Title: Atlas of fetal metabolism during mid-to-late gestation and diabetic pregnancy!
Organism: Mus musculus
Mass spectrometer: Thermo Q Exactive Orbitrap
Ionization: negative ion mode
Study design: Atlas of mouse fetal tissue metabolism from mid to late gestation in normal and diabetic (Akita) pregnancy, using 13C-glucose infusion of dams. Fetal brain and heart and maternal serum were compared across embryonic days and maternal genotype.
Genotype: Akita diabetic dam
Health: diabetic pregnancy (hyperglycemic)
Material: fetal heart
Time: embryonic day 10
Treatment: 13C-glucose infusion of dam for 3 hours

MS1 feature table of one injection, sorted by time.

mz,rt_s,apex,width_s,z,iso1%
182.9372,1571,1.3e5,32,-,-
184.9341,1571,4.1e4,39,-,-
166.0303,1571,2.6e4,89,-,-
182.9820,1571,2.5e4,21,-,-
182.9878,1574,1.2e5,92,-,-
167.0530,1574,2.1e4,39,-,-
169.0865,1582,1.3e4,93,-,-
182.9554,1585,1.3e5,156,-,-
182.8990,1585,6.8e4,21,-,-
183.0314,1585,6.1e4,18,-,-
184.9522,1585,4.0e4,118,-,-
183.0293,1589,9.6e4,89,-,-
185.0273,1589,3.9e4,89,-,-
182.9792,1589,3.2e4,21,-,-
184.9948,1589,1.9e4,92,-,-
166.1100,1589,1.8e4,88,-,-
167.0530,1592,2.2e4,28,-,-
182.8970,1596,9.7e4,14,-,-
184.9319,1596,4.2e4,14,-,-
182.9281,1596,3.8e4,71,-,-
166.0461,1603,2.0e4,122,-,-
182.9820,1607,3.7e4,14,-,-
94.9694,1614,1.5e4,25,-,-
182.9929,1617,7.5e4,39,-,-
184.9256,1624,1.4e4,32,-,-
182.9911,1628,1.2e5,78,-,-
167.0529,1635,2.2e4,18,-,-
166.0461,1635,1.9e4,35,-,-
182.9830,1638,3.8e4,21,-,-
184.9432,1638,1.4e4,117,-,-
169.0856,1638,1.3e4,45,-,-
183.0305,1652,9.2e4,28,-,-
167.0529,1652,1.7e4,17,-,-
